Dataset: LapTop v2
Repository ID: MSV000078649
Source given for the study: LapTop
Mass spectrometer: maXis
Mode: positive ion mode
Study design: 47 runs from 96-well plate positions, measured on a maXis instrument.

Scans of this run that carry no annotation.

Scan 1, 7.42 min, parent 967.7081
{"mz": [65.9466,187.1521,277.1365,449.3251,450.3239,451.3188,455.3515,491.3457,671.4268,714.4847,963.6707,965.5684,965.6364,965.7274], "intensity": [0.417,0.564,0.410,0.988,0.648,0.526,1.000,0.558,0.436,0.410,0.455,0.430,0.629,0.410]}

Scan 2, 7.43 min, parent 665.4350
{"mz": [197.0775,213.1117,225.1045,407.2410,409.1773,477.3208,483.3682,505.3482,597.4064,598.4263,661.4836,662.4858,663.4462,663.4783], "intensity": [0.479,0.510,0.644,0.515,0.598,0.794,0.428,0.778,0.783,0.417,0.727,0.881,0.902,1.000]}

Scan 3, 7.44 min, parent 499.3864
{"mz": [95.0880,107.0874,110.8722,145.1064,166.0953,218.1447,240.0263,399.2738,458.4945,481.3686,488.2320,496.3375,497.3607,497.4321], "intensity": [0.400,0.442,0.352,0.379,0.517,0.490,0.373,0.559,0.359,0.490,0.386,0.614,1.000,0.428]}

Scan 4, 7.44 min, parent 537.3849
{"mz": [92.9655,112.0458,121.0656,131.0848,149.1029,163.0781,165.0508,225.1084,313.2688,339.2751,420.3116,452.0958,534.3768,535.3632], "intensity": [0.409,0.387,0.409,0.642,0.350,0.423,0.358,0.555,0.445,0.380,0.372,0.431,0.818,1.000]}

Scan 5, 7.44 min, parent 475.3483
{"mz": [48.9171,124.1505,133.0685,147.1184,159.1171,171.0759,173.1339,201.0498,205.1933,211.1381,223.1290,247.0178,344.8582,358.1153], "intensity": [0.632,0.618,0.684,0.671,0.671,0.579,0.592,0.684,0.671,0.566,1.000,0.553,0.803,0.566]}

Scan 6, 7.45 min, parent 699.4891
{"mz": [184.0772,227.1259,263.1682,337.2380,399.2339,401.2259,402.2340,403.2385,483.3759,695.4932,696.4821,697.3419,697.4586,697.9735], "intensity": [0.241,0.325,0.208,0.193,0.239,1.000,0.320,0.287,0.185,0.185,0.241,0.218,0.845,0.190]}

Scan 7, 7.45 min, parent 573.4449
{"mz": [102.9308,107.0858,180.0710,187.1141,192.2438,213.1191,223.1307,315.1527,317.3276,319.1877,331.1560,397.7628,484.9639,571.3734], "intensity": [0.382,0.439,0.455,0.415,0.463,0.415,0.447,0.382,0.415,0.463,0.382,0.480,0.423,1.000]}

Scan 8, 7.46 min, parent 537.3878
{"mz": [103.0519,105.0657,159.1145,159.1447,211.0918,225.1136,271.1098,279.1547,384.2638,431.3170,475.3903,487.6609,534.3721,535.4076], "intensity": [0.411,0.395,0.444,0.403,0.435,0.395,0.452,0.452,0.387,0.387,0.452,0.476,0.613,1.000]}

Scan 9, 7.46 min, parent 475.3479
{"mz": [107.0878,132.0748,137.0923,147.0822,155.1040,163.1127,187.1467,218.0742,223.1276,239.1828,354.8075,396.3918,473.3310,473.7961], "intensity": [0.258,0.286,0.399,0.298,0.270,0.343,0.253,0.303,1.000,0.264,0.281,0.286,0.298,0.264]}

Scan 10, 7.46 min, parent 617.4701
{"mz": [134.1051,135.1180,239.1059,307.1829,317.1718,318.1740,333.1675,335.1803,337.2039,347.2176,426.3381,447.3430,614.4158,615.4163], "intensity": [0.353,0.403,0.239,0.294,0.903,0.302,0.298,0.332,0.298,0.239,0.256,0.244,0.256,1.000]}

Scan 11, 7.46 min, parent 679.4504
{"mz": [177.0814,191.1040,227.1344,361.2304,370.2282,437.2120,491.3346,493.3202,503.3381,663.4613,676.4660,676.4824,677.4602,679.4415], "intensity": [0.099,0.084,0.090,0.105,0.105,0.133,0.107,0.098,0.121,0.095,0.119,0.104,0.274,1.000]}

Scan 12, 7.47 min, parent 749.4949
{"mz": [279.1115,283.1501,493.2447,494.2373,505.3484,506.3780,561.3713,577.4266,731.4688,746.4745,746.5282,746.5883,747.5001,747.5358], "intensity": [0.320,0.568,0.437,0.340,0.553,0.383,0.558,0.393,0.335,0.403,0.437,0.393,0.461,1.000]}

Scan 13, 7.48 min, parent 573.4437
{"mz": [91.0542,137.0946,205.0879,231.2080,235.0990,256.1169,317.2121,321.1613,375.3270,494.7346,495.2479,505.3521,570.8699,571.3969], "intensity": [0.563,0.521,0.521,0.531,0.542,0.677,0.584,0.646,0.531,0.521,0.531,1.000,0.584,0.886]}

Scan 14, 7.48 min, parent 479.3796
{"mz": [107.0816,109.0974,134.1235,135.1134,181.1560,193.1989,205.1164,223.1302,224.1337,235.1404,261.1475,293.2259,449.3208,477.3448], "intensity": [0.093,0.099,0.122,0.118,0.099,0.115,0.097,1.000,0.439,0.105,0.099,0.128,0.124,0.118]}

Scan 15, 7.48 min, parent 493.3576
{"mz": [107.0837,124.0884,135.0764,149.1323,165.0870,179.0690,195.0970,267.1637,277.0025,381.2719,401.3479,453.3310,454.3349,491.3345], "intensity": [0.137,0.126,0.129,0.134,0.134,0.131,0.134,0.156,0.126,0.164,0.169,1.000,0.276,0.279]}

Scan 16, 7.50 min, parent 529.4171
{"mz": [133.1015,138.0953,142.9376,213.1684,253.1421,254.1518,290.1996,328.2131,377.1592,390.7502,449.3261,473.2982,475.3227,521.6842], "intensity": [0.820,0.477,1.000,0.621,0.729,0.522,0.549,0.513,0.468,0.558,0.604,0.522,0.504,0.540]}

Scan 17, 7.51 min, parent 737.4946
{"mz": [171.1032,195.1053,213.1133,255.1264,267.1167,283.1191,457.2391,469.3001,561.3828,666.5029,733.4714,733.5416,734.4824,735.4701], "intensity": [0.192,0.153,0.285,0.174,0.197,0.150,0.179,0.163,0.280,0.155,0.220,0.153,0.202,1.000]}

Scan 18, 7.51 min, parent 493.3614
{"mz": [109.1016,161.0948,175.1601,184.8847,199.0723,235.1342,265.2544,270.8184,279.1579,410.9988,453.3344,454.3378,455.2852,491.3466], "intensity": [0.119,0.140,0.124,0.140,0.132,0.166,0.150,0.179,0.127,0.148,1.000,0.256,0.172,0.166]}

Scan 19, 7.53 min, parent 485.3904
{"mz": [52.9715,121.0655,128.0650,157.0990,187.0732,233.1349,233.2260,237.1602,399.2552,402.8832,460.3781,468.3745,478.2124,483.3700], "intensity": [0.800,0.800,0.819,1.000,0.873,0.837,0.819,0.873,0.837,0.782,0.873,0.800,0.855,0.891]}

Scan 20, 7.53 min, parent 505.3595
{"mz": [52.0693,109.9506,137.0526,147.0797,209.1085,219.0971,223.1302,224.1327,247.0925,249.1090,251.1409,465.3371,503.3434,503.3815], "intensity": [0.179,0.156,0.216,0.229,0.186,0.163,1.000,0.166,0.173,0.345,0.179,0.156,0.395,0.163]}

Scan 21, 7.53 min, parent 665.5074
{"mz": [109.1008,209.0812,313.2753,335.2151,353.2289,354.2265,369.2166,407.2311,409.2513,640.4534,662.4331,662.5153,662.9428,663.4467], "intensity": [0.209,0.435,0.402,0.268,1.000,0.356,0.193,0.248,0.869,0.209,0.209,0.209,0.216,0.654]}

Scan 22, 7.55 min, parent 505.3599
{"mz": [90.9972,159.1133,181.0498,223.1287,224.1321,243.0611,247.1301,249.1171,253.8020,329.7495,345.1793,370.1820,447.3689,503.3317], "intensity": [0.219,0.206,0.215,1.000,0.215,0.215,0.198,0.389,0.198,0.198,0.219,0.231,0.247,0.336]}

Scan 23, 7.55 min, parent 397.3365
{"mz": [61.8880,105.0354,119.0869,137.1365,160.9963,173.1288,189.0913,195.0941,241.0716,255.1979,280.2686,285.2578,369.2070,381.1241], "intensity": [0.911,0.531,0.620,0.455,0.595,1.000,0.620,0.455,0.506,0.506,0.544,0.620,0.620,0.455]}

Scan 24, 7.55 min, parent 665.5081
{"mz": [209.0762,345.2014,353.2283,354.2327,367.2266,409.2503,505.3466,507.3726,549.3824,604.3447,653.8492,662.4379,662.9298,663.4755], "intensity": [0.341,0.301,1.000,0.365,0.225,0.369,0.249,0.253,0.297,0.241,0.277,0.297,0.301,0.743]}

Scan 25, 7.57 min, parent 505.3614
{"mz": [91.0579,149.1295,159.1170,161.0619,205.0821,222.8722,223.1324,249.1098,251.1273,387.3219,433.3304,477.7256,503.3473,503.3862], "intensity": [0.253,0.258,0.308,0.269,0.297,0.275,1.000,0.473,0.324,0.291,0.275,0.264,0.308,0.352]}

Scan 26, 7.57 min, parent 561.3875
{"mz": [145.0997,249.1083,250.1173,263.1612,277.1434,305.1366,306.1452,307.1864,313.2614,317.1792,320.2119,411.3589,506.6552,559.3928], "intensity": [0.089,1.000,0.185,0.122,0.091,0.231,0.138,0.122,0.099,0.120,0.106,0.109,0.091,0.312]}

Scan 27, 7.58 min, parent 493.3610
{"mz": [109.0974,136.0949,157.0991,193.1215,249.8983,257.2287,259.7962,267.1553,271.1064,313.2764,459.2440,477.3519,491.3617,491.7753], "intensity": [0.529,0.442,0.519,0.461,0.433,0.423,0.452,0.423,0.442,1.000,0.423,0.500,0.481,0.577]}

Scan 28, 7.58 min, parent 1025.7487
{"mz": [289.1976,345.2654,391.2337,435.2681,493.3482,505.3470,505.3911,506.3508,541.3747,561.3760,565.3950,729.4384,1023.6586,1023.7036], "intensity": [0.415,0.415,0.461,0.435,0.448,0.818,0.415,0.415,0.513,0.805,0.545,0.435,1.000,0.442]}

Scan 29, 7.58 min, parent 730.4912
{"mz": [227.1314,429.2613,431.2709,471.2533,472.2525,659.4683,663.4759,665.4993,666.4888,727.4451,727.4883,727.5614,728.4907,728.5756], "intensity": [0.261,0.435,0.258,0.251,0.254,0.294,0.274,0.813,0.756,0.411,0.345,0.304,1.000,0.569]}

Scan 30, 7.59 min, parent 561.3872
{"mz": [123.0803,123.1243,204.7719,241.1520,249.1079,263.1572,277.1481,304.9840,305.1397,306.1379,313.2741,493.3461,501.3515,559.3804], "intensity": [0.115,0.145,0.124,0.115,1.000,0.242,0.120,0.117,0.278,0.185,0.226,0.133,0.124,0.203]}

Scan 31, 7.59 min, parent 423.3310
{"mz": [105.0663,133.1006,163.1457,175.1127,181.0516,185.1254,202.1537,284.2344,293.0692,322.1385,326.7808,393.3410,413.0898,421.3353], "intensity": [0.632,0.544,1.000,0.529,0.588,0.544,0.544,0.515,0.559,0.647,0.765,0.603,0.588,0.573]}

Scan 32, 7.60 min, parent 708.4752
{"mz": [153.1241,211.0937,239.1889,253.1467,351.2503,377.2248,394.8727,453.2435,531.3654,692.4489,705.3659,705.4578,705.9436,706.4582], "intensity": [0.177,0.169,0.127,0.146,0.127,0.138,0.138,0.190,0.146,0.134,0.192,1.000,0.175,0.760]}

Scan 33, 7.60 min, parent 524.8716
{"mz": [163.1432,195.1075,204.1150,313.2786,343.2535,409.6614,483.3377,485.3660,516.7590,520.2680,521.3729,521.7750,522.3767,522.3940], "intensity": [0.374,0.403,0.374,0.554,0.374,0.388,0.986,0.914,0.432,0.388,0.461,0.374,1.000,0.605]}

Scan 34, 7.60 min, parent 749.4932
{"mz": [121.1005,145.1015,171.1034,227.1252,267.1194,467.2623,493.2386,494.2445,505.3529,506.3452,561.3771,562.3793,708.9604,747.5195], "intensity": [0.182,0.188,0.201,0.269,1.000,0.179,0.380,0.250,0.434,0.169,0.539,0.207,0.267,0.517]}

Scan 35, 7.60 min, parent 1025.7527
{"mz": [207.0976,226.9587,257.8096,261.1428,317.1707,345.2403,435.2659,505.3454,531.3595,536.3398,562.3848,599.3906,1021.6411,1022.6635], "intensity": [0.558,0.542,0.542,0.642,0.608,0.650,0.600,1.000,0.850,0.608,0.983,0.617,0.625,0.592]}

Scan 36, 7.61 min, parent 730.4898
{"mz": [227.1282,305.1750,346.1666,453.2454,454.2516,471.2562,483.3619,540.3956,665.4983,666.4949,692.5076,727.5096,727.5692,728.5003], "intensity": [0.374,0.120,0.158,0.257,0.158,0.152,0.201,0.161,0.159,0.144,0.127,0.213,0.196,1.000]}

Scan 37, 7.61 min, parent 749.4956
{"mz": [163.1115,181.1180,181.1399,227.1248,249.1098,267.1189,305.1377,493.2413,493.2947,505.3464,506.3517,561.3783,747.4685,747.5255], "intensity": [0.248,0.200,0.163,0.171,0.187,1.000,0.310,0.271,0.195,0.406,0.167,0.761,0.150,0.460]}

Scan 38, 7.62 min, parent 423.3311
{"mz": [95.0808,136.1137,147.1183,173.1393,197.1494,201.1681,210.1076,228.1789,243.8492,298.1327,321.1612,351.1161,397.3264,421.2659], "intensity": [0.844,0.863,0.883,0.765,0.745,0.784,0.883,0.941,0.745,0.765,0.784,1.000,0.706,0.765]}

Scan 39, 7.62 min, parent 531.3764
{"mz": [135.1159,235.1250,249.1158,249.1412,277.1450,318.7969,361.2038,363.1414,464.3421,491.4182,501.3959,517.0343,529.3753,529.4077], "intensity": [0.405,0.423,0.405,0.466,1.000,0.466,0.466,0.448,0.569,0.397,0.423,0.397,0.483,0.474]}

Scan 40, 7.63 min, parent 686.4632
{"mz": [251.1301,385.2350,387.2179,387.2424,389.2341,401.2259,423.3091,435.2016,445.2884,617.4188,619.3505,682.4961,683.4816,684.4891], "intensity": [0.196,0.538,0.257,0.342,0.231,0.301,0.253,0.282,0.266,0.250,0.209,0.225,0.987,1.000]}

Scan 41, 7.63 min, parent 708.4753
{"mz": [251.1258,267.1372,305.1361,365.1339,381.2717,401.2298,704.4999,705.3896,705.4658,705.4773,705.9521,706.4592,706.5563,708.4684], "intensity": [0.103,0.165,0.155,0.108,0.135,0.120,0.138,0.181,0.579,0.531,0.143,0.318,0.110,1.000]}

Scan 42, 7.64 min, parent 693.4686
{"mz": [125.0951,171.1038,209.0784,211.0940,227.1303,353.2303,437.2146,438.2172,483.3575,503.3289,505.3484,506.3495,691.4379,691.5071], "intensity": [0.197,0.101,0.295,0.631,0.109,0.108,0.483,0.179,0.140,0.172,1.000,0.302,0.751,0.602]}

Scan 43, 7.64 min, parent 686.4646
{"mz": [347.1791,385.2334,386.2380,387.2534,402.2329,431.1980,433.2174,435.2076,619.4242,627.4105,682.4986,683.4827,684.4831,684.9551], "intensity": [0.261,0.659,0.247,0.438,0.247,0.241,0.298,0.264,0.284,0.237,0.237,1.000,0.612,0.341]}

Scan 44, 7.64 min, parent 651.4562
{"mz": [165.0894,173.0957,223.0933,241.1044,283.1225,393.2261,395.2033,400.8263,455.3634,585.4111,608.4042,647.4529,648.4427,649.4265], "intensity": [0.476,0.317,0.386,0.471,0.365,0.360,0.418,0.354,0.328,0.661,0.328,0.413,0.333,1.000]}

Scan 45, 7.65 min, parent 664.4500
{"mz": [153.0871,239.2411,251.1202,353.2267,405.2297,409.2578,479.3510,504.8214,643.7288,660.4651,661.3542,661.4550,662.3608,662.4364], "intensity": [0.183,0.120,0.141,0.239,0.147,0.143,0.132,0.116,0.118,0.122,1.000,0.632,0.355,0.660]}

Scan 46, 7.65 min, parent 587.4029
{"mz": [249.1100,261.1482,307.1885,313.1258,333.1713,349.1290,359.1996,360.2141,412.3462,449.3322,460.3355,508.3439,516.7086,585.3961], "intensity": [0.559,1.000,0.566,0.381,0.882,0.349,0.401,0.362,0.349,0.520,0.329,0.336,0.336,0.638]}

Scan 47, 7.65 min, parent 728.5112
{"mz": [184.0743,209.1191,227.1283,228.1308,429.2637,451.2340,471.1538,483.3610,484.3803,724.4952,725.4824,725.5121,725.5222,726.4879], "intensity": [0.500,0.368,0.654,0.418,0.374,0.428,0.478,0.659,0.506,0.522,0.637,0.582,0.588,1.000]}

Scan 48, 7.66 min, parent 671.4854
{"mz": [97.1013,107.0845,125.0956,135.0802,171.1013,227.1281,228.1324,245.1382,397.2214,415.2294,483.3651,484.3689,653.4573,671.4874], "intensity": [0.186,0.212,0.502,0.258,0.598,1.000,0.209,0.285,0.568,0.409,0.472,0.161,0.241,0.177]}

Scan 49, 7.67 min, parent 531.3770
{"mz": [131.0551,156.0911,175.8449,187.1085,219.1000,224.1803,233.1154,303.2741,443.2427,501.7342,517.1968,528.8621,529.3629,529.3962], "intensity": [0.500,0.522,0.544,0.522,0.489,0.522,0.578,0.589,0.544,0.567,0.500,0.544,0.689,1.000]}

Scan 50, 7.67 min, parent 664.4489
{"mz": [283.2595,313.2773,317.1466,319.1851,405.2307,407.2336,409.2436,486.0589,591.3990,661.3544,661.4517,662.3567,662.4341,662.4720], "intensity": [0.248,0.137,0.137,0.150,0.154,0.173,0.169,0.143,0.148,1.000,0.955,0.578,0.501,0.278]}

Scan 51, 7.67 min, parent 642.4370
{"mz": [313.2718,315.1559,317.1708,340.2205,341.2066,345.2039,347.2160,349.2681,477.3133,514.5771,532.2838,585.3983,639.4354,640.4557], "intensity": [0.349,0.261,1.000,0.167,0.224,0.167,0.235,0.198,0.184,0.170,0.275,0.170,0.306,0.334]}

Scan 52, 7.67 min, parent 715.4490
{"mz": [97.1003,209.0823,227.1617,417.2295,433.2118,437.2089,459.1979,503.3103,527.3273,528.3298,531.3649,713.4639,713.4839,713.5000], "intensity": [0.752,0.808,0.648,0.584,0.600,0.968,1.000,0.648,0.944,0.600,0.928,0.944,0.608,0.992]}

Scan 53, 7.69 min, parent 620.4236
{"mz": [95.0497,147.1207,189.1405,279.1544,347.2148,366.2820,463.3350,488.4073,537.3655,552.3680,602.4646,617.3351,617.4335,618.4360], "intensity": [0.197,0.219,0.178,0.175,0.203,0.181,0.227,0.164,0.175,0.200,0.205,0.194,1.000,0.698]}

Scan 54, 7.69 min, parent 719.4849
{"mz": [107.0864,125.0950,211.0880,227.1274,233.0773,267.1204,433.2154,434.2249,437.2107,465.2407,531.3636,532.3608,649.5543,717.4880], "intensity": [0.310,0.324,0.307,0.746,0.307,0.655,0.345,0.300,0.760,0.683,0.558,0.369,0.331,1.000]}

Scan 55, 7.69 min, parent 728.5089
{"mz": [303.1633,360.9052,431.2734,659.4703,663.4656,686.4542,724.4989,724.5538,725.2460,725.4807,725.5260,726.4966,726.5521,728.5012], "intensity": [0.060,0.071,0.060,0.098,0.092,0.075,0.094,0.066,0.068,0.131,0.110,0.089,0.096,1.000]}

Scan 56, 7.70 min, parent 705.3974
{"mz": [214.1741,305.1331,401.2311,405.2968,411.2462,419.2414,445.2530,449.2097,489.2945,585.4277,658.4388,701.4966,702.5112,703.4836], "intensity": [0.294,0.315,0.651,0.668,0.311,0.357,0.382,0.452,0.294,0.946,0.299,0.498,0.643,1.000]}

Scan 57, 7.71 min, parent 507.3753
{"mz": [75.8828,95.0539,109.1035,128.9916,192.9887,195.0981,213.1334,251.1150,251.1351,314.2778,315.2759,319.9292,437.3342,505.3493], "intensity": [0.377,0.377,0.385,0.400,0.477,0.646,0.385,0.400,0.716,0.762,0.392,0.400,0.515,1.000]}

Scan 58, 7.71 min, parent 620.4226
{"mz": [125.0970,221.1210,261.1440,321.2395,323.1885,361.2043,363.2053,363.2520,364.2524,449.3182,523.3930,617.4322,618.3651,618.4396], "intensity": [0.233,0.221,0.166,0.228,0.224,0.195,0.190,0.416,0.329,0.245,0.166,1.000,0.180,0.416]}

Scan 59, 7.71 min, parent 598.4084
{"mz": [282.7643,301.1775,313.2711,317.1795,449.3216,455.3798,555.3959,561.8633,583.4460,595.4060,595.4525,596.3197,596.3970,596.5723], "intensity": [0.561,0.748,0.692,0.822,0.766,0.748,0.925,1.000,0.617,0.636,0.663,0.561,0.561,0.626]}

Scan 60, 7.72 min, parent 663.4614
{"mz": [209.0779,211.0993,351.2134,377.1937,407.2003,407.2393,408.2442,419.2420,477.3479,517.3804,563.3967,598.4061,660.4672,661.4653], "intensity": [0.841,0.757,0.964,0.383,0.450,0.705,0.418,0.474,0.554,0.410,0.371,0.542,0.534,1.000]}
